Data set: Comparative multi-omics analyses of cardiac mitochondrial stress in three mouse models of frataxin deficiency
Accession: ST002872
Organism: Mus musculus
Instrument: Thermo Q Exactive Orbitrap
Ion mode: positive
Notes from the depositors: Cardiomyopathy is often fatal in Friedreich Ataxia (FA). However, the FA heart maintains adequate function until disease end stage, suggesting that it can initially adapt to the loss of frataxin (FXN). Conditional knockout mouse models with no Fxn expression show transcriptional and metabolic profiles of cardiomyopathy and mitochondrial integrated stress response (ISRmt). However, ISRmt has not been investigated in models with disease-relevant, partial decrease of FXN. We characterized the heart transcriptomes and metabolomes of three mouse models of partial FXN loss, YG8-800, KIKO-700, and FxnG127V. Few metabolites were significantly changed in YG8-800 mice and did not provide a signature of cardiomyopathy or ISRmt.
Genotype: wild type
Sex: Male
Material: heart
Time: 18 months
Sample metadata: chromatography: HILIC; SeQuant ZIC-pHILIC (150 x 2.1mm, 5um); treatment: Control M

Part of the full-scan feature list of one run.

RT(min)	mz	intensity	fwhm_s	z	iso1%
2.58	284.207	9.8e5	9	1	13
2.58	261.131	6.3e5	9	1	11
2.58	181.028	5.8e5	49	-	-
2.60	192.160	2.5e6	12	1	10
2.65	171.149	1.7e6	7	-	-
2.69	83.060	4.8e6	14	-	-
2.73	195.123	3.2e6	9	1	8
2.73	240.181	1.7e6	8	1	10
2.73	217.105	1.2e6	8	1	8
2.73	316.248	1.0e6	14	1	17
2.73	218.212	7.4e5	14	1	12
2.73	212.149	6.1e5	8	1	9
2.73	104.107	3.8e5	46	1	6
2.78	114.091	9.3e5	45	-	-
2.80	226.084	5.1e5	8	1	9
2.82	239.079	7.9e5	8	1	8
2.82	198.053	6.1e5	8	1	5
2.93	90.055	1.1e6	4	1	10
2.95	288.217	4.0e6	7	1	16
2.95	151.097	1.1e6	5	1	7
2.95	360.274	5.7e5	8	1	19
2.95	168.123	4.7e5	5	-	-
2.95	244.191	3.9e5	5	-	-
2.97	286.201	4.5e5	7	1	19
3.00	247.167	3.2e6	9	1	12
3.00	124.087	1.0e6	9	1	7
3.00	332.243	8.8e5	7	1	16
3.11	171.149	1.6e6	12	-	-
3.13	298.097	4.6e5	29	-	-
3.33	260.186	2.2e6	41	1	13
3.35	81.045	2.0e6	17	-	-
3.35	136.062	1.5e6	52	-	-
3.35	146.081	1.4e6	5	-	-
3.43	124.059	1.8e6	14	1	3
3.43	153.066	7.1e5	8	-	-
3.43	158.081	6.6e5	8	-	-
3.46	146.081	3.8e6	8	-	-
3.50	81.045	1.8e6	7	-	-
3.50	171.149	1.7e6	29	-	-
3.54	176.092	5.8e5	24	1	8
3.59	123.055	3.1e7	26	1	7
3.59	158.081	9.9e5	16	1	8
3.59	114.091	9.7e5	100	-	-
3.63	114.066	5.4e6	123	-	-
3.63	146.081	4.9e6	18	1	6
3.65	153.066	1.2e6	14	1	8
3.72	88.112	4.4e5	111	-	-
3.76	83.060	3.9e6	7	-	-
4.03	171.149	1.6e6	7	-	-
4.09	171.149	1.6e6	8	-	-
4.11	81.045	2.2e6	60	-	-
4.20	95.060	8.3e5	103	-	-
4.20	82.053	5.5e5	104	-	-
4.27	171.149	1.7e6	13	-	-
4.38	176.092	2.4e6	34	1	8
4.38	158.081	1.1e6	36	1	7
4.53	246.170	1.8e6	38	1	14
4.80	134.081	1.5e6	17	1	4
4.82	130.159	2.1e6	26	1	9
4.93	244.154	8.8e5	24	1	13
4.93	257.099	4.0e5	20	1	13
4.95	81.045	2.1e6	14	-	-
4.99	240.102	1.8e6	18	-	-
5.04	230.082	1.1e6	18	1	8
5.06	208.100	1.2e7	17	1	8
5.06	126.022	4.0e5	16	-	-
5.08	171.149	1.7e6	57	-	-
5.12	150.113	3.3e6	12	1	6
5.21	114.091	9.7e5	11	-	-
5.25	118.086	1.2e6	109	-	-
5.25	105.042	4.0e5	230	-	-
5.27	232.154	4.1e7	19	1	12
5.29	81.045	1.9e6	9	-	-
5.31	83.060	7.2e6	17	-	-
5.31	95.060	6.9e5	15	-	-
5.33	160.133	9.5e5	17	1	10
5.35	269.101	1.8e6	21	-	-
5.35	290.086	9.2e5	17	-	-
5.35	268.123	4.1e5	21	-	-
5.37	268.089	9.9e5	18	-	-
5.37	268.116	8.8e5	18	1	12
5.39	234.077	5.3e5	16	1	10
5.41	268.104	1.4e8	20	1	11
5.41	247.167	1.5e6	153	1	13
5.41	350.094	4.9e5	25	1	23
5.43	105.042	5.5e5	47	1	7
5.43	407.099	4.3e5	27	1	16
5.45	268.092	7.0e5	20	-	-
5.47	83.060	7.2e6	6	-	-
5.47	81.045	1.9e6	48	-	-
5.47	118.086	1.6e6	47	-	-
5.47	230.139	1.1e6	15	1	11
5.47	102.128	5.2e5	27	-	-
5.47	82.053	4.6e5	205	-	-
5.53	83.060	5.7e6	5	-	-
5.56	136.062	1.7e7	26	1	6
5.60	276.180	3.8e6	16	1	13
5.62	165.051	1.2e6	61	-	-
5.62	180.138	4.7e5	46	1	11
5.68	236.165	5.0e5	27	-	-
5.73	172.119	9.7e5	17	-	-
5.73	95.060	7.3e5	33	-	-
5.75	124.087	4.4e5	98	-	-
5.77	114.091	9.5e5	45	-	-
5.79	123.055	2.2e6	46	-	-
5.79	115.070	1.0e6	17	1	2
5.79	136.048	1.0e6	16	1	5
5.81	114.066	2.3e7	17	1	0
5.81	227.125	1.9e6	13	1	9
5.81	210.134	7.5e5	17	1	9
5.92	230.139	7.0e5	14	1	11
5.99	102.128	5.8e5	30	-	-
6.01	95.060	5.9e5	8	-	-
6.03	218.139	4.7e7	15	1	11
6.05	171.149	1.8e6	56	-	-
6.05	240.120	4.4e5	14	1	14
6.07	146.118	8.2e6	18	1	7
6.07	158.118	3.5e6	11	1	8
6.07	216.171	3.7e5	13	1	16
6.09	138.055	3.7e5	15	1	11
6.11	83.060	6.3e6	36	-	-
6.14	241.154	7.7e6	16	1	13
6.20	165.051	1.7e6	38	-	-
6.20	114.091	1.0e6	14	-	-
6.20	118.086	6.0e5	9	-	-
6.20	159.028	4.3e5	4	-	-
6.22	229.155	1.4e8	16	1	12
6.22	83.060	5.7e6	9	-	-
6.22	457.302	2.5e6	10	1	24
6.22	251.136	2.5e6	14	1	12
6.26	137.046	1.2e7	5	-	-
6.26	229.164	1.1e6	16	1	9
6.28	230.152	1.0e6	16	-	-
6.32	159.028	3.5e6	8	-	-
6.32	171.149	1.7e6	9	-	-
6.37	123.055	2.3e6	56	-	-
6.37	276.180	9.3e5	14	1	15
6.39	137.046	1.6e7	13	1	6
6.39	295.066	5.0e5	13	1	12
6.39	175.002	4.3e5	15	1	6
6.41	200.054	1.1e6	15	1	7
6.50	200.034	1.4e6	22	1	5
6.50	184.057	5.5e5	24	-	-
6.54	144.102	3.4e6	5	-	-
6.54	225.083	3.8e5	24	-	-
6.56	241.061	8.3e5	23	-	-
6.56	174.160	4.6e5	15	-	-
6.58	203.063	5.7e5	21	1	11
6.63	105.042	4.8e5	66	-	-
6.65	144.102	1.2e7	10	1	8
6.65	202.155	1.3e6	14	1	12
6.69	165.051	2.0e6	17	-	-
6.75	262.165	5.7e6	10	1	12
6.75	114.066	4.0e6	21	-	-
6.77	215.139	1.1e6	23	1	12
6.77	118.086	1.0e6	31	-	-
6.77	219.170	5.5e5	8	1	9
6.80	166.086	1.6e7	14	1	11
6.80	120.081	4.5e6	14	1	9
6.80	76.076	1.5e6	9	1	4
6.84	151.144	1.9e6	10	1	7
6.90	205.121	1.2e6	6	-	-
6.94	204.107	6.7e5	14	-	-
6.96	114.066	4.5e6	44	-	-
6.96	102.128	7.1e5	70	-	-
6.96	95.060	6.2e5	256	-	-
6.96	343.117	4.7e5	16	-	-
6.98	204.123	4.6e8	17	1	10
6.98	407.239	1.3e7	11	1	19
6.98	83.060	7.4e6	41	1	5
6.98	114.091	9.9e5	14	-	-
6.98	432.270	8.3e5	16	1	23
6.98	145.050	7.9e5	17	-	-
6.98	85.028	7.8e5	9	1	4
6.98	173.128	5.2e5	14	-	-
7.00	226.105	5.4e6	15	1	11
7.00	86.096	1.8e6	7	1	6
7.00	205.121	1.7e6	11	-	-
7.03	132.102	1.9e7	14	1	6
7.03	204.113	3.4e6	16	-	-
7.05	204.131	2.3e6	16	-	-
7.05	204.136	1.3e6	15	-	-
7.05	204.139	6.1e5	19	-	-
7.05	207.130	3.6e5	16	-	-
7.07	83.060	5.9e6	22	-	-
7.09	119.090	9.6e5	4	-	-
7.09	182.048	3.8e5	12	-	-
7.09	204.102	3.7e5	16	-	-
7.11	165.051	2.8e6	30	1	11
7.11	321.202	1.7e6	9	1	16
7.11	85.028	5.3e5	6	-	-
7.13	130.086	4.7e5	31	-	-
7.17	186.113	4.6e5	14	-	-
7.21	118.086	5.6e7	9	1	6
7.21	176.139	4.4e6	15	1	8
7.21	81.045	1.5e6	89	-	-
7.21	257.147	4.5e5	11	-	-
7.23	140.068	1.6e6	9	1	5
7.23	196.133	5.6e5	45	-	-
7.25	137.046	2.1e7	15	1	6
7.25	269.088	8.5e6	15	1	11
7.25	218.139	1.4e6	11	1	10
7.25	332.096	1.3e6	17	1	11
7.25	559.151	1.1e6	11	1	25
7.25	537.169	8.2e5	12	1	29
7.25	118.083	4.4e5	6	-	-
7.25	408.083	4.3e5	19	1	22
7.25	311.127	3.6e5	11	1	18
7.27	220.118	7.1e6	12	1	9
7.27	291.070	6.5e6	17	1	10
7.27	123.055	2.3e6	154	-	-
7.27	171.149	1.8e6	40	-	-
7.27	242.100	1.4e6	10	1	9
7.27	307.044	8.5e5	15	1	11
7.27	299.091	3.6e5	15	1	13
7.38	248.149	7.4e7	14	1	12
7.38	114.091	1.0e6	13	-	-
7.40	270.131	4.1e5	14	-	-
7.42	138.055	6.7e5	5	-	-
7.44	83.060	5.2e6	8	-	-
7.46	176.128	4.8e6	12	1	7
7.48	165.051	3.1e6	23	-	-
7.53	222.005	8.1e5	99	-	-
7.57	114.066	4.1e6	24	-	-
7.68	166.086	8.6e5	15	1	8
7.70	138.055	6.0e6	14	1	8
7.70	83.060	4.4e6	15	-	-
7.72	150.058	5.0e6	5	-	-
7.74	292.175	5.7e5	11	1	14
7.76	244.093	2.7e6	14	1	10
7.76	188.071	1.8e6	14	1	12
7.76	112.051	1.7e6	14	1	5
7.76	266.075	1.2e6	13	1	10
7.76	114.091	1.0e6	37	-	-
7.78	205.097	2.7e6	17	1	12
7.81	165.051	3.2e6	19	-	-
7.81	122.081	2.8e6	187	-	-
7.81	302.146	3.7e5	13	1	10
7.83	150.058	8.5e6	10	1	6
7.83	133.032	9.3e5	14	1	4
7.83	246.095	4.0e5	13	1	11
7.83	220.118	3.8e5	17	1	13
7.87	180.033	9.4e5	15	1	8
8.04	196.097	7.7e5	14	1	11
8.06	83.060	4.3e6	7	-	-
8.08	104.071	1.4e6	21	1	4
8.14	130.086	4.9e6	15	1	7
8.14	83.060	3.4e6	9	-	-
8.28	176.128	4.8e5	25	-	-
8.28	184.064	4.6e5	13	-	-
8.36	118.086	1.3e7	14	1	6
8.36	114.066	4.1e6	33	-	-
8.36	124.087	9.2e5	15	1	8
8.36	102.128	8.1e5	61	-	-
8.36	72.081	6.4e5	14	1	6
8.36	146.165	5.9e5	56	-	-
8.38	241.155	6.8e6	15	1	14
8.38	170.092	6.3e6	11	1	8
8.38	165.051	3.5e6	7	-	-
8.38	160.097	2.6e6	12	1	7
8.40	116.071	2.4e7	14	1	6
8.40	104.107	3.9e6	4	-	-
8.43	306.081	5.9e5	12	1	12
8.43	284.099	5.7e5	17	1	12
8.43	255.065	4.9e5	15	1	10
8.43	152.057	4.6e5	15	-	-
8.47	88.112	7.5e5	199	-	-
8.49	168.102	4.7e5	15	1	9
8.53	165.051	3.6e6	5	-	-
8.55	114.091	1.0e6	16	-	-
8.59	104.107	2.8e7	12	1	6
8.59	229.170	3.7e5	16	-	-
8.61	140.002	8.1e5	131	1	4
8.61	229.143	7.8e5	16	-	-
8.61	182.032	6.0e5	176	1	6
8.61	229.145	5.9e5	16	-	-
8.63	225.030	6.3e5	22	1	7
8.65	229.155	1.1e8	17	1	12
8.65	105.110	1.4e6	9	-	-
8.65	251.137	9.6e5	13	1	12
8.65	230.152	8.8e5	17	-	-
8.67	181.028	9.2e6	179	-	-
8.67	222.055	5.4e6	167	1	9
8.67	165.051	4.0e6	12	1	11
8.67	206.078	2.3e6	143	-	-
8.67	241.050	1.8e6	129	1	8
8.67	81.045	1.3e6	15	-	-
8.67	200.023	7.5e5	124	-	-
8.67	225.072	6.5e5	122	-	-
8.71	118.086	1.1e6	10	-	-
8.77	114.066	4.4e6	21	-	-
8.79	83.060	5.6e6	32	-	-
8.79	160.126	6.3e5	7	-	-
8.79	162.101	4.3e5	15	-	-
8.83	162.118	2.1e6	20	-	-
8.83	160.139	6.1e5	18	-	-
8.83	146.081	3.6e5	558	-	-
8.85	114.066	4.4e6	7	-	-
8.85	301.107	4.8e5	16	1	7
8.88	162.112	3.2e8	20	1	8
8.88	160.133	1.0e8	17	1	9
8.88	323.218	3.2e6	10	1	14
8.88	184.094	3.1e6	16	1	7
8.88	321.238	2.8e6	9	1	16
8.88	163.110	1.2e6	18	1	7
8.88	123.084	9.8e5	5	-	-
8.92	146.118	8.3e6	18	1	8
8.92	265.212	4.4e6	9	1	12
8.92	81.045	1.5e6	11	-	-
8.92	162.122	9.6e5	20	-	-
8.92	168.102	3.6e5	11	-	-
8.94	122.076	6.3e5	12	-	-
8.96	104.107	6.0e7	7	1	6
8.98	243.184	4.8e5	6	-	-
9.00	182.081	3.0e6	17	1	9
9.00	162.107	1.3e6	9	-	-
9.00	124.076	6.1e5	10	-	-
9.00	104.103	3.8e5	5	-	-
9.00	136.076	3.6e5	20	-	-
9.02	122.076	1.4e6	11	-	-
9.04	105.042	5.0e5	155	-	-
9.06	165.051	3.9e6	21	-	-
9.06	220.049	1.5e6	21	1	8
9.06	341.123	1.3e6	20	1	11
9.06	122.085	1.1e6	21	-	-
9.06	122.087	7.1e5	20	-	-
9.06	140.002	6.9e5	38	-	-
9.06	325.146	4.1e5	19	-	-
9.06	281.102	3.6e5	17	-	-
9.08	261.076	2.4e6	21	1	10
9.08	317.079	3.7e5	21	-	-
9.10	122.081	2.5e8	16	1	0
9.10	123.084	1.2e7	16	1	14
9.10	136.062	2.2e6	88	-	-
9.10	204.072	1.8e6	21	-	-
9.10	247.167	5.9e5	51	1	16
9.10	167.048	5.5e5	178	-	-
9.10	180.044	4.3e5	26	-	-
9.12	104.071	6.2e6	17	1	4
9.12	357.213	6.0e6	15	1	17
9.12	212.095	3.6e6	14	1	8
9.12	333.169	1.0e6	11	1	14
9.12	251.141	9.8e5	11	-	-
9.12	146.165	9.5e5	44	1	11
9.12	88.112	8.6e5	27	1	6
9.12	265.124	7.8e5	19	1	16
9.12	226.054	6.7e5	25	1	11
9.12	195.032	5.7e5	171	-	-
9.12	215.223	4.5e5	37	-	-
9.12	161.092	4.5e5	12	-	-
9.12	158.165	4.2e5	44	-	-
9.14	139.018	4.7e5	34	-	-
9.16	242.031	5.8e5	23	1	13
9.16	302.052	4.7e5	25	1	13
9.20	132.102	6.7e5	86	-	-
9.22	170.092	3.0e6	13	1	9
9.22	102.128	1.0e6	94	-	-
9.25	118.086	2.3e6	40	-	-
9.25	86.096	6.6e5	20	-	-
9.33	83.060	3.3e6	17	-	-
9.33	175.108	7.5e5	13	-	-
9.37	126.103	2.3e6	22	1	7
9.39	176.128	5.5e6	15	1	9
9.46	106.086	3.6e6	8	-	-
9.50	204.123	6.0e5	48	1	12
9.54	106.086	4.5e6	5	1	5
9.59	252.144	6.3e5	15	1	12
9.61	276.144	4.3e5	10	1	13
9.63	166.054	3.8e5	10	-	-
9.70	262.129	6.0e6	11	-	-
9.70	124.087	3.9e5	31	-	-
9.72	165.051	2.2e6	16	-	-
9.72	786.165	6.0e5	13	1	34
9.72	171.113	3.8e5	46	-	-
9.74	276.192	3.6e5	10	1	11
9.76	133.074	1.9e6	5	-	-
9.78	350.102	9.7e5	9	1	11
9.80	280.092	2.1e6	7	1	9
9.82	285.128	1.2e6	29	-	-
9.82	416.197	6.8e5	27	1	14
9.82	241.130	4.2e5	12	1	13
9.86	83.060	4.3e6	21	-	-
9.86	271.071	5.2e5	24	-	-
9.88	258.110	3.9e7	13	1	8
9.88	123.055	2.4e6	17	-	-
9.88	132.067	1.6e6	16	-	-
9.88	81.045	1.3e6	73	-	-
9.88	136.048	9.4e5	29	-	-
9.88	651.319	5.7e5	12	1	25
9.90	389.179	4.9e6	12	1	16
9.90	154.059	3.6e6	29	-	-
9.90	132.061	6.9e5	6	-	-
9.90	253.061	6.0e5	24	-	-
9.90	520.250	5.8e5	13	1	12
9.90	132.091	5.3e5	18	-	-
9.92	132.088	8.8e5	14	-	-
9.92	132.037	5.7e5	17	-	-
9.92	255.094	3.7e5	22	-	-
9.94	83.060	4.2e6	22	-	-
9.94	132.070	2.5e6	11	-	-
